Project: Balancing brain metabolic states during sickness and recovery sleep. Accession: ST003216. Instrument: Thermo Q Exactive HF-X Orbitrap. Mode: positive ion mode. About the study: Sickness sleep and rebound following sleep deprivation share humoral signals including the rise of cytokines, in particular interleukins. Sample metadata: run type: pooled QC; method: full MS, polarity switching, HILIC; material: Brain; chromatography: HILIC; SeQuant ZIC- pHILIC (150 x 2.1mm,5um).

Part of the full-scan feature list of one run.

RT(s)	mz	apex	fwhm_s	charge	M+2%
538	73.790	5.3e5	7	-	-
539	123.055	6.2e6	11	-	-
539	147.083	5.8e6	4	-	-
539	308.101	2.8e6	10	-	-
539	100.021	1.4e6	10	-	-
539	112.039	1.1e6	10	-	-
539	290.080	9.4e5	8	-	-
539	163.133	7.3e5	8	-	-
539	199.169	6.3e5	8	-	-
539	249.185	4.1e5	7	-	-
540	308.105	9.3e5	6	-	-
540	190.050	6.9e5	9	-	-
541	128.107	4.5e6	46	-	-
541	84.045	4.1e6	8	-	-
541	147.596	2.4e6	6	-	-
541	146.559	2.3e6	7	-	-
541	84.050	2.3e6	7	-	-
541	170.092	1.2e6	7	-	-
541	84.038	9.2e5	17	-	-
541	129.620	8.1e5	6	-	-
541	130.482	6.9e5	9	-	-
541	90.091	3.9e5	9	-	-
542	358.164	1.5e6	9	-	-
542	84.046	8.3e5	7	-	-
542	119.090	5.9e5	25	-	-
543	330.073	3.5e6	18	-	-
543	84.051	1.9e6	13	-	-
543	130.041	1.8e6	9	-	-
543	130.058	1.8e6	9	-	-
543	169.058	1.6e6	12	-	-
543	130.077	1.0e6	9	-	-
543	346.046	9.4e5	12	-	-
544	133.061	6.3e6	9	-	-
544	85.028	2.4e6	12	-	-
544	84.038	1.9e6	11	-	-
544	172.060	9.7e5	9	-	-
546	130.039	2.8e6	3	-	-
546	104.078	2.5e6	4	-	-
546	127.039	1.4e6	10	-	-
546	84.043	1.1e6	9	-	-
546	489.192	9.8e5	7	-	-
547	69.033	6.1e6	4	1	-
547	154.074	5.8e6	10	-	-
547	105.067	2.1e6	7	-	-
547	367.149	1.6e6	8	-	-
547	136.064	7.8e5	8	-	-
547	148.586	5.3e5	8	-	-
547	293.134	5.2e5	6	-	-
548	213.098	4.6e6	23	1	-
548	131.034	1.9e6	9	-	-
548	190.118	1.7e6	8	-	-
548	425.044	1.1e6	9	-	-
548	295.113	1.0e6	7	-	-
548	89.055	6.4e5	8	-	-
548	145.050	5.0e5	13	-	-
548	429.088	3.8e5	12	-	-
549	80.049	5.1e6	13	-	-
549	365.105	3.3e6	8	-	-
549	82.065	2.4e6	13	-	-
549	97.028	1.2e6	8	-	-
549	219.174	4.4e5	12	-	-
550	68.049	2.7e6	8	-	-
550	87.045	1.2e6	11	-	-
550	170.042	9.5e5	7	-	-
550	251.124	7.2e5	4	-	-
550	103.763	5.9e5	6	-	-
550	446.119	3.5e5	12	-	-
551	88.047	5.0e6	10	1	-
551	446.186	1.6e6	7	-	-
551	87.037	1.0e6	9	-	-
551	256.092	7.3e5	9	-	-
551	266.123	7.2e5	7	-	-
551	104.380	7.0e5	6	-	-
551	342.202	4.6e5	8	-	-
551	87.057	3.9e5	6	-	-
552	134.044	4.3e6	6	-	-
552	315.158	3.4e6	10	-	-
552	128.071	2.6e6	10	-	-
552	207.134	8.2e5	4	-	-
552	491.156	5.6e5	7	-	-
553	104.063	3.3e6	6	-	-
553	206.055	1.5e6	10	-	-
553	87.051	9.9e5	11	-	-
553	768.121	8.3e5	8	-	-
553	156.042	7.1e5	13	-	-
553	183.349	4.1e5	14	-	-
554	326.022	3.0e6	8	-	-
554	427.106	9.3e5	7	-	-
554	491.077	9.2e5	6	-	-
554	222.029	7.1e5	7	-	-
554	177.106	6.1e5	8	-	-
554	146.103	5.8e5	11	-	-
554	245.113	4.5e5	9	-	-
554	109.101	3.5e5	10	-	-
556	279.118	4.4e6	8	-	-
556	125.000	4.4e6	12	-	-
556	86.096	1.9e6	12	-	-
556	176.049	1.5e6	12	-	-
556	395.161	1.3e6	8	-	-
556	265.103	7.6e5	4	-	-
556	171.138	6.7e5	30	-	-
556	123.117	6.3e5	21	-	-
556	280.162	5.9e5	22	-	-
557	184.054	5.7e6	12	1	-
557	176.074	3.3e6	4	-	-
557	184.087	1.4e6	11	-	-
557	184.801	5.8e5	13	-	-
557	345.071	5.8e5	7	-	-
557	146.132	5.4e5	10	-	-
557	166.026	3.9e5	11	-	-
558	399.129	2.4e6	8	-	-
558	423.074	1.3e6	9	-	-
558	323.108	8.6e5	11	-	-
558	263.054	4.1e5	23	-	-
558	155.107	3.3e5	41	-	-
559	144.065	3.8e6	8	-	-
559	455.064	1.6e6	7	-	-
559	345.105	8.6e5	7	-	-
559	159.042	6.6e5	9	-	-
559	407.114	5.1e5	9	-	-
559	358.012	4.8e5	6	-	-
559	134.073	4.4e5	10	-	-
559	141.091	4.4e5	4	-	-
559	172.116	4.2e5	91	-	-
559	249.185	3.9e5	17	-	-
560	238.045	2.9e6	11	-	-
560	157.061	1.1e6	9	-	-
560	646.174	9.7e5	6	-	-
560	175.071	8.8e5	12	-	-
560	254.019	7.6e5	8	-	-
560	516.425	7.5e5	104	-	-
560	184.085	7.2e5	13	-	-
560	184.119	7.1e5	11	-	-
560	111.055	6.2e5	10	-	-
560	91.049	6.0e5	8	-	-
560	242.059	4.1e5	9	-	-
561	431.118	5.7e6	7	-	-
561	184.078	4.2e6	10	-	-
561	176.050	4.0e6	8	-	-
561	177.053	3.5e6	10	-	-
561	176.063	2.6e6	6	-	-
561	70.029	2.5e6	9	-	-
561	198.052	2.2e6	9	-	-
561	351.103	2.2e6	10	-	-
561	138.058	2.2e6	11	-	-
561	184.081	1.5e6	9	-	-
561	439.104	1.4e6	8	-	-
561	135.042	1.3e6	10	-	-
561	193.082	1.3e6	10	-	-
561	98.060	8.8e5	11	-	-
561	158.040	7.5e5	9	-	-
561	179.063	6.3e5	10	-	-
561	488.394	6.1e5	38	-	-
561	327.253	5.1e5	44	-	-
561	476.160	4.5e5	12	-	-
561	427.150	4.1e5	7	-	-
562	139.055	6.3e6	9	-	-
562	176.037	5.2e6	10	1	-
562	176.051	5.1e6	10	-	-
562	98.024	4.2e6	9	-	-
562	251.087	3.7e6	9	1	-
562	158.047	2.8e6	7	-	-
562	158.041	1.1e6	8	-	-
562	175.378	6.2e5	9	-	-
562	294.040	5.5e5	8	-	-
562	158.062	5.2e5	7	-	-
562	164.084	5.2e5	9	-	-
562	134.497	4.4e5	6	-	-
562	117.037	3.9e5	10	-	-
562	217.082	3.3e5	7	-	-
563	110.057	6.2e6	10	-	-
563	176.075	5.4e6	7	-	-
563	214.011	2.1e6	10	-	-
563	224.128	1.8e6	626	-	-
563	210.087	1.7e6	8	-	-
563	373.085	1.1e6	11	-	-
563	275.052	1.1e6	9	-	-
563	158.028	9.9e5	11	-	-
563	320.036	9.4e5	10	-	-
563	285.105	8.8e5	8	-	-
563	176.012	7.9e5	10	-	-
563	194.118	7.5e5	102	-	-
563	92.046	7.4e5	8	-	-
563	176.736	6.4e5	12	-	-
563	241.154	5.3e5	86	-	-
563	99.008	3.9e5	8	-	-
563	230.991	3.5e5	9	-	-
565	79.043	1.0e6	8	-	-
565	173.081	9.8e5	120	-	-
565	181.108	8.3e5	8	-	-
565	252.107	7.6e5	7	-	-
565	176.069	7.4e5	3	-	-
565	314.103	6.3e5	8	-	-
565	355.284	6.3e5	43	-	-
565	150.076	6.1e5	8	-	-
565	405.019	5.5e5	6	-	-
565	314.146	5.5e5	98	-	-
565	228.111	5.2e5	9	-	-
565	330.073	4.5e5	12	-	-
566	171.113	5.0e6	114	-	-
566	173.021	3.0e6	4	-	-
566	168.044	9.6e5	7	-	-
566	323.002	6.9e5	10	-	-
566	114.061	6.9e5	8	-	-
566	101.060	5.7e5	108	-	-
566	198.087	5.6e5	8	-	-
566	212.088	4.1e5	7	-	-
567	190.107	1.4e6	222	-	-
567	325.106	7.6e5	8	-	-
567	310.008	4.5e5	11	-	-
567	193.133	4.2e5	88	-	-
567	559.094	4.1e5	10	-	-
567	271.103	4.0e5	15	-	-
567	168.069	3.5e5	6	-	-
567	159.065	3.4e5	22	-	-
567	185.117	3.1e5	9	-	-
568	164.085	5.9e5	33	-	-
568	340.028	4.8e5	12	-	-
568	151.112	3.1e5	11	-	-
568	179.048	3.1e5	26	-	-
568	251.047	2.8e5	81	-	-
569	306.058	5.3e6	7	1	-
569	135.101	3.3e6	76	-	-
569	384.114	3.0e6	8	1	-
569	164.092	1.1e6	9	-	-
569	212.089	7.0e5	11	-	-
569	248.053	4.9e5	8	-	-
569	395.161	4.4e5	9	-	-
569	184.089	3.5e5	7	-	-
569	464.143	2.9e5	44	-	-
570	194.084	5.9e6	41	1	-
570	195.003	2.3e6	10	-	-
570	249.063	1.4e6	13	-	-
570	278.063	1.1e6	7	-	-
570	284.053	8.5e5	8	-	-
570	335.063	7.5e5	8	-	-
570	458.080	6.7e5	8	-	-
570	353.020	5.8e5	6	-	-
570	482.197	5.3e5	8	-	-
570	252.072	5.1e5	6	-	-
570	367.016	3.8e5	6	-	-
570	258.984	3.1e5	7	-	-
570	210.977	2.9e5	6	-	-
571	140.011	2.7e6	9	-	-
571	231.097	2.2e6	9	-	-
571	345.034	1.8e6	7	-	-
571	190.047	1.5e6	9	-	-
571	250.998	1.3e6	9	-	-
571	302.063	1.0e6	8	-	-
571	143.107	9.8e5	131	-	-
571	405.001	4.8e5	6	-	-
571	356.087	3.9e5	7	-	-
571	365.105	2.8e5	16	-	-
571	288.119	2.6e5	7	-	-
572	497.056	1.9e6	6	1	-
572	184.069	1.0e6	9	-	-
572	176.961	7.3e5	9	-	-
572	348.984	4.0e5	7	-	-
572	263.050	3.8e5	18	-	-
572	519.038	3.3e5	7	-	-
572	416.053	2.6e5	6	-	-
573	245.061	4.9e6	8	-	-
573	97.028	2.9e6	9	-	-
573	205.082	1.6e6	10	-	-
573	106.086	8.4e5	15	-	-
573	378.071	7.5e5	10	-	-
573	245.563	6.9e5	9	-	-
573	360.149	5.2e5	19	-	-
573	511.096	4.2e5	10	-	-
573	420.163	3.5e5	10	-	-
575	176.971	2.2e6	11	-	-
575	649.078	1.9e6	7	1	-
575	347.025	1.5e6	9	-	-
575	113.071	1.3e6	8	-	-
575	501.006	4.5e5	10	-	-
575	264.039	4.3e5	8	-	-
575	263.087	4.0e5	11	-	-
575	813.150	3.5e5	7	-	-
575	360.060	3.3e5	11	-	-
575	293.098	2.7e5	9	-	-
575	403.020	2.7e5	8	-	-
576	342.069	8.6e5	9	-	-
576	207.124	6.8e5	74	-	-
576	345.071	6.7e5	13	-	-
576	73.065	4.1e5	91	-	-
576	671.061	3.8e5	8	-	-
576	172.097	2.9e5	89	-	-
577	336.140	1.5e6	9	1	-
577	358.122	2.7e5	7	-	-
578	121.068	2.1e6	4	-	-
578	218.113	1.0e6	8	-	-
578	338.341	4.5e5	196	-	-
578	126.022	3.0e5	24	-	-
578	122.096	2.6e5	81	-	-
579	185.077	5.1e6	15	1	4
579	118.079	1.8e6	39	-	-
579	582.060	1.2e6	8	1	-
579	212.089	6.6e5	22	-	-
579	234.077	6.2e5	28	-	-
579	157.074	6.2e5	9	-	-
579	131.118	3.2e5	87	-	-
579	638.055	2.8e5	7	-	-
580	188.032	8.8e5	9	-	-
580	212.071	5.4e5	9	-	-
580	93.045	4.9e5	9	-	-
580	452.217	4.8e5	9	-	-
580	179.129	3.9e5	7	-	-
580	263.111	3.6e5	8	-	-
580	121.570	2.8e5	8	-	-
580	176.066	2.8e5	10	-	-
580	192.987	2.7e5	8	-	-
580	248.982	2.7e5	8	-	-
581	223.119	5.6e6	8	1	-
581	121.068	3.9e6	6	-	-
581	224.103	2.3e6	9	1	-
581	83.060	2.1e6	17	-	-
581	171.005	2.0e6	8	-	-
581	191.066	1.8e6	8	-	-
581	112.555	1.4e6	9	-	-
581	242.127	1.1e6	9	-	-
581	111.075	9.9e5	9	-	-
581	260.053	9.2e5	8	-	-
581	848.210	4.5e5	7	-	-
581	151.075	3.4e5	12	-	-
582	262.103	1.3e6	19	-	-
582	177.055	1.0e6	98	-	-
582	95.060	8.8e5	10	-	-
582	625.115	6.1e5	10	-	-
582	255.064	5.7e5	10	-	-
582	126.055	5.4e5	19	-	-
582	112.087	2.7e5	12	-	-
584	176.971	2.8e6	10	-	-
584	630.070	6.8e5	8	1	-
584	270.100	5.1e5	8	-	-
584	96.044	3.8e5	10	-	-
584	771.114	3.2e5	6	-	-
584	156.092	3.1e5	10	-	-
584	241.159	2.8e5	11	-	-
584	131.034	2.7e5	8	-	-
585	608.088	5.0e6	8	1	6
585	277.139	3.4e6	9	1	-
585	204.087	2.8e6	9	1	-
585	138.055	2.7e6	8	1	-
585	186.076	1.3e6	9	1	-
585	144.066	9.9e5	9	-	-
585	819.124	5.9e5	7	1	-
585	234.025	5.8e5	8	-	-
585	405.009	4.8e5	8	-	-
585	213.040	4.1e5	9	-	-
585	616.044	3.4e5	4	-	-
585	168.066	2.9e5	10	-	-
585	251.041	2.9e5	8	-	-
586	135.102	3.4e6	9	-	-
586	249.045	3.3e6	9	-	-
586	423.078	2.6e6	7	1	-
586	124.097	1.9e6	60	-	-
586	290.020	1.3e6	8	-	-
586	216.014	3.2e5	8	-	-
586	483.045	2.9e5	4	-	-
587	128.107	3.6e6	7	-	-
587	122.081	3.0e6	28	-	-
587	639.072	2.2e6	6	1	-
587	423.130	8.4e5	8	-	-
587	282.118	6.3e5	13	-	-
587	148.072	6.2e5	9	-	-
587	239.031	5.0e5	7	-	-
588	125.071	1.9e6	44	-	-
588	384.149	1.3e6	8	1	-
588	324.059	1.3e6	9	1	-
588	615.154	1.1e6	8	1	-
588	112.050	9.9e5	10	-	-
588	120.065	6.5e5	45	-	-
588	639.124	6.0e5	12	-	-
588	198.076	4.4e5	9	-	-
588	604.000	3.6e5	7	-	-
589	855.065	2.2e6	7	1	-
589	450.018	1.6e6	8	1	-
589	560.090	1.2e6	6	-	-
589	506.014	9.8e5	7	-	-
589	212.101	7.0e5	31	-	-
589	241.049	6.9e5	9	-	-
589	212.070	6.4e5	17	-	-
590	194.085	5.8e6	11	-	-
590	214.091	4.5e6	86	1	-
590	776.083	2.0e6	7	1	-
590	235.092	1.1e6	10	1	-
590	175.083	1.1e6	9	-	-
590	107.007	5.5e5	9	-	-
590	107.009	4.7e5	8	-	-
590	525.018	3.1e5	6	-	-
590	186.078	2.8e5	12	-	-
591	136.062	3.9e6	60	-	-
591	353.062	1.2e6	6	-	-
591	697.101	1.2e6	6	1	-
591	88.112	1.1e6	110	-	-
591	371.036	6.2e5	9	-	-
591	213.095	5.1e5	75	-	-
591	611.011	3.7e5	7	-	-
591	591.037	3.0e5	5	-	-
593	569.055	5.6e6	7	1	4
